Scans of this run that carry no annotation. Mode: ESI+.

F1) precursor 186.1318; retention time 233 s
75.028[16%];107.052[9%];121.066[8%];124.088[8%];127.098[7%];145.104[42%];147.076[7%];163.002[6%];163.114[100%];180.999[6%];181.123[15%];186.128[32%]

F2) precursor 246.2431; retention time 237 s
124.089[21%];134.992[10%];138.049[10%];192.016[31%];205.025[17%];212.269[3%];216.025[10%];229.000[13%];246.239[100%]

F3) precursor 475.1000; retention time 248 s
163.044[100%];267.069[16%];268.068[32%];295.107[14%];319.056[17%];355.089[13%];429.103[34%];457.099[16%]

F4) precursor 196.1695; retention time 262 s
81.071[12%];95.084[8%];137.133[34%];140.949[8%];196.172[100%]

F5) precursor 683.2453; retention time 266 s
336.989[9%];337.063[100%];337.135[12%];338.074[16%];355.078[13%];355.959[12%];669.043[10%]

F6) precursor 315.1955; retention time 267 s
168.005[10%];173.054[3%];229.051[4%];254.061[8%];257.042[8%];272.065[35%];282.055[4%];283.072[3%];299.053[3%];300.062[100%];301.070[7%]

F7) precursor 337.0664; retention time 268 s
231.099[100%]

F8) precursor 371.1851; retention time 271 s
262.234[11%];305.911[14%];353.043[5%];358.954[9%];371.181[100%]

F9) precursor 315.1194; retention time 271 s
95.084[3%];108.020[4%];149.058[2%];153.080[3%];163.038[2%];211.106[2%];239.091[2%];254.059[11%];272.063[8%];282.054[8%];291.780[2%];297.139[2%];300.063[15%];315.116[100%]

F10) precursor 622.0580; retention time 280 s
327.960[4%];357.014[15%];357.172[1%];370.975[4%];373.003[3%];374.029[4%];375.003[11%];551.040[4%];579.050[6%];607.169[5%];622.052[100%]

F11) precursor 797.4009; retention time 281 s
157.148[16%];369.075[8%];370.174[55%];370.302[5%];371.178[12%];371.677[4%];372.198[14%];410.194[100%];410.801[7%]

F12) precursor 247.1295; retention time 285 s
124.088[90%];247.131[100%]

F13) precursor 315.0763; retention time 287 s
149.061[19%];185.096[9%];190.792[10%];191.108[13%];213.128[9%];228.105[12%];231.090[11%];248.866[10%];255.057[11%];256.105[9%];271.058[12%];272.065[94%];297.188[17%];300.065[100%]

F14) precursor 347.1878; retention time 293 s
196.053[24%];203.105[27%];223.107[26%];231.105[33%];241.121[21%];247.163[22%];254.873[21%];259.134[17%];259.166[17%];265.114[25%];301.178[34%];302.188[17%];347.190[100%]

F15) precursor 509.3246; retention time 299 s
465.331[74%];482.128[29%];486.222[100%]

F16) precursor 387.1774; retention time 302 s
110.126[7%];179.103[11%];307.170[15%];315.091[18%];325.182[16%];341.161[21%];341.926[7%];343.188[17%];351.163[12%];387.173[100%]

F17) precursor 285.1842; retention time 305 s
171.080[25%];181.098[30%];199.065[34%];214.135[35%];227.103[29%];230.172[25%];237.063[30%];242.055[62%];242.125[30%];243.131[25%];258.145[39%];262.958[35%];270.049[35%];285.184[100%]

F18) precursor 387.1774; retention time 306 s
325.186[9%];343.210[2%];346.203[7%];351.155[8%];369.154[3%];377.014[3%];378.888[8%];387.180[100%]

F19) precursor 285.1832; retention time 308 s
119.086[16%];151.145[22%];187.040[23%];191.107[12%];193.039[16%];239.140[3%];242.063[16%];242.134[19%];243.134[13%];255.142[19%];257.232[21%];285.187[100%]

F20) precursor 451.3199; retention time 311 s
105.064[27%];157.113[26%];161.130[41%];170.104[33%];197.129[41%];199.152[31%];227.184[23%];231.178[29%];285.186[28%];323.297[26%];324.033[21%];350.248[35%];387.301[27%];451.325[100%]

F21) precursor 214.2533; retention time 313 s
191.086[11%];214.253[100%]

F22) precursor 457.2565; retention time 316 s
94.112[11%];119.087[7%];155.089[11%];185.099[12%];237.174[7%];255.165[7%];277.209[13%];283.728[7%];297.186[26%];397.234[22%];413.484[12%];457.253[100%]

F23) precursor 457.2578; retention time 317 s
137.130[8%];177.150[12%];231.163[11%];251.182[12%];253.152[6%];293.215[16%];297.184[14%];298.192[19%];375.306[16%];379.241[15%];395.248[13%];439.340[18%];449.962[15%];457.251[100%]

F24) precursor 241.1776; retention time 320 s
113.962[20%];123.116[14%];150.989[17%];207.091[5%];241.181[100%]

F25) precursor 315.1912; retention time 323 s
169.019[56%];201.090[65%];203.071[84%];256.204[100%];297.266[97%]

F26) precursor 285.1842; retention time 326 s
169.066[7%];173.060[40%];179.107[13%];189.095[10%];189.129[7%];191.113[9%];193.129[9%];197.097[11%];197.127[11%];215.105[50%];225.127[31%];243.137[25%];267.171[65%];285.187[100%]

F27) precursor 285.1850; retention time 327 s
107.087[8%];153.070[6%];166.071[5%];191.099[5%];197.099[21%];215.106[100%];225.131[6%];227.106[5%];229.118[7%];243.142[12%];256.140[6%];257.198[7%];267.176[42%];285.189[66%]

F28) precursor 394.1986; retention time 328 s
307.170[11%];353.173[100%];354.175[3%];371.184[17%]

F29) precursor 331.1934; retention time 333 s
173.060[7%];191.107[12%];197.096[11%];205.121[6%];215.107[38%];225.126[14%];229.121[10%];243.137[16%];267.174[28%];285.185[100%];289.142[6%];303.195[13%];313.181[5%];331.191[68%]

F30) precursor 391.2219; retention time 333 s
197.097[17%];215.109[46%];243.139[32%];267.178[41%];285.184[100%];287.125[18%];303.195[29%];313.162[77%];322.168[41%];331.190[89%];336.165[30%];345.171[75%];345.677[22%];368.172[34%]

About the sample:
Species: Rosmarinus officinalis
Instrument: Maxis II qTOF
Setting: plant zone 9
Method: Maxis II qTOF
Material: leaf
Title: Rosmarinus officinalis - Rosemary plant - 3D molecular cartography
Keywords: Rosmary, 3d molecular cartography
Accession: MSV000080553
